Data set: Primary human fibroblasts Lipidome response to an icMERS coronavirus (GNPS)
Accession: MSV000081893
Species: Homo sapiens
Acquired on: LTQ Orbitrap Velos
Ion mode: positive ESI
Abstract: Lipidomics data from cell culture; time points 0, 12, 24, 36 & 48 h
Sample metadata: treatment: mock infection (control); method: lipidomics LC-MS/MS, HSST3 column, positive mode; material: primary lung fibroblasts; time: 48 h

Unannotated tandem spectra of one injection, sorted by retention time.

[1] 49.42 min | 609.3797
mz,intensity
95.0850,3
104.1067,52
105.1100,4
123.1168,4
184.0725,100
185.0766,13
296.3294,4
352.3907,6
418.4244,3
419.3927,4
420.4010,13
421.4021,6
434.4169,6
435.4217,3
534.4691,4
535.4745,5
590.6573,6
591.4523,11

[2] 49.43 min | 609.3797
mz,intensity
184.1909,13
355.1561,12
394.4410,7
434.5038,9
435.6512,4
477.5262,6
534.7397,6
535.6078,4
548.6725,12
549.5969,10
550.5090,4
551.5822,9
552.4586,8
553.5178,35
577.6786,4
590.6042,67
591.5876,100
592.6485,11

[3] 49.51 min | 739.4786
mz,intensity
183.9970,100
184.9532,10
227.2378,7
228.1633,11
229.2129,4
255.1929,11
256.1950,12
257.2397,5
556.6040,6
597.5831,4
598.6752,14
679.5883,15
680.5481,80
681.5582,5
683.4355,3
721.6227,14
722.6433,5

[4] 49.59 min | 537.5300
mz,intensity
149.0444,61
150.0434,14
167.0550,14
221.0833,13
223.0631,14
281.0502,60
282.0508,58
299.0609,91
300.0612,100
342.0179,10
345.9756,12
359.0275,9
360.0276,18
415.0357,21
416.0356,83
478.8643,15
481.2092,10
504.1075,21

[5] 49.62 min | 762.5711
mz,intensity
184.0406,23
185.1589,4
575.5777,6
576.6619,13
577.6153,100
603.6091,5
621.6244,68
703.6648,5
704.6608,10
744.6678,13
745.5229,3

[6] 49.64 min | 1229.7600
mz,intensity
389.3279,38
704.6045,41
728.5759,41
767.5736,28
770.6027,100
831.3834,39
864.7502,55
917.1237,51
938.9669,71
983.8713,39
1001.8077,42
1025.8643,29
1054.2408,32
1121.9457,45
1148.7336,29
1174.0463,35
1211.8677,67
1212.8873,41

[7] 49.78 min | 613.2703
mz,intensity
239.2383,31
327.3652,14
340.1336,20
356.1443,3
357.1075,5
358.1131,5
594.8276,6
596.2280,100

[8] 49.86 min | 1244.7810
mz,intensity
342.6528,12
600.2987,15
607.5467,21
652.1277,12
665.6102,11
705.7805,13
857.9902,20
902.9478,14
934.8595,12
940.8450,26
953.6190,24
984.8010,11
1041.6969,31
1086.2496,13
1123.1541,28
1135.9532,33
1185.0522,24
1226.9921,100

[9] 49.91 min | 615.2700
mz,intensity
239.2338,18
241.2274,5
327.3125,16
328.3372,18
339.9647,3
341.0735,3
342.0707,7
596.6765,8
598.1785,100

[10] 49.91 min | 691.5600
mz,intensity
184.0728,100
185.0764,26
186.0770,12

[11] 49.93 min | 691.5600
mz,intensity
184.0349,100
185.0019,32
186.0216,11
672.7306,5
673.6531,18

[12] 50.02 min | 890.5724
mz,intensity
267.0601,7
283.3371,5
597.6945,4
607.7006,4
623.6158,29
624.5974,100
628.6090,4
629.6488,5
630.7250,13
650.4460,4
814.7631,4
818.6196,8
830.6941,4
831.7097,5
832.8022,3
858.6971,56
872.7585,22
873.6937,8

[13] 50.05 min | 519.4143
mz,intensity
281.2448,3
445.5033,5
461.5069,11
462.5117,3
463.4270,19
477.5288,10
483.5609,13
487.5849,4
500.7732,4
501.5903,100
502.5863,12
503.3034,3

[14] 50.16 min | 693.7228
mz,intensity
184.0727,100
185.0763,19
186.0769,5
354.3718,11

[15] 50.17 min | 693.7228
mz,intensity
184.0909,11
340.4232,22
354.4384,100
355.3364,3

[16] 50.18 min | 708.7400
mz,intensity
124.9993,3
184.0727,100
185.0763,24
186.0770,27
187.0807,7
652.4182,3

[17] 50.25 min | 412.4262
mz,intensity
165.2068,4
167.1211,6
297.2060,3
301.1087,22
329.2906,3
338.4014,15
342.3547,22
353.4070,3
356.2895,6
359.4444,8
366.4421,11
369.1648,4
370.3719,6
377.4090,42
393.7603,4
394.4482,100
395.3695,60

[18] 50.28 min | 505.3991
mz,intensity
283.2217,4
293.2385,4
417.3456,5
431.5090,3
445.4825,6
449.4495,14
459.4997,10
469.5623,8
477.5626,4
487.4646,100
488.4734,6
497.0759,6

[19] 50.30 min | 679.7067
mz,intensity
184.0727,100
185.0763,18
340.3563,51

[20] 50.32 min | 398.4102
mz,intensity
282.2799,3
299.2203,27
314.2606,6
338.2526,4
363.4271,6
371.4286,12
380.4128,100
381.4363,22

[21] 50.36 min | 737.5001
mz,intensity
184.0401,40
185.0129,4
227.2141,3
255.2050,5
311.3791,6
552.6006,19
595.6238,8
596.5721,100
639.6609,3
661.4751,22
677.3881,3
678.7019,3
679.7091,6
718.7013,5
719.6991,14
720.6732,5

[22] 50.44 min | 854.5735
mz,intensity
184.0270,100
453.4076,3
570.4462,6
591.4941,9
631.4117,3
669.7843,3
753.7457,4
767.6595,49
769.5831,7
774.8276,3
794.7216,4
795.7705,8
796.8052,5
822.9359,6
824.7152,3
836.8030,26
837.6597,32

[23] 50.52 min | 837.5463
mz,intensity
146.9811,20
184.0726,100
185.0764,12
207.9959,3
227.1994,15
228.2030,8
547.4676,7
569.4509,24
652.5306,8
654.6091,11
693.4443,14
752.5150,9
778.5998,4

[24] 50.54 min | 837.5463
mz,intensity
183.9884,3
227.1197,3
651.6379,10
652.6332,100
706.6406,3
752.6277,35
778.6859,17
819.7605,10

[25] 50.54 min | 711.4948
mz,intensity
146.9813,18
184.0727,14
488.4800,3
528.4733,100
529.4753,7
580.6375,4
652.4654,35
653.4709,3

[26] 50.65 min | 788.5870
mz,intensity
184.0666,56
184.8658,3
601.7244,7
602.6740,10
603.6317,100
604.4382,4
647.6099,14
729.5631,22
730.6216,25
732.5288,9
770.6552,13
771.7924,6

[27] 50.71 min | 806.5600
mz,intensity
184.0642,100
185.0271,22
186.0373,10
621.6801,3
665.7129,10
719.6144,3
747.6632,5
788.6572,9

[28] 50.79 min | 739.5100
mz,intensity
95.0855,4
121.1009,3
146.9816,3
155.0099,16
184.0728,100
185.0764,14
211.0359,8
739.5170,5

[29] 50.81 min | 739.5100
mz,intensity
184.0662,63
184.9978,10
265.3044,9
303.3011,7
401.3839,5
475.3015,8
555.6249,4
556.5995,9
598.5839,23
603.6481,16
608.8619,9
678.9102,4
679.6252,38
680.5557,100
681.6605,14
720.8922,7
721.6918,24
722.6910,6

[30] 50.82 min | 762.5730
mz,intensity
184.0694,30
185.1046,3
549.6356,3
576.7695,4
577.6368,60
621.5929,100
704.6958,7
744.6230,9
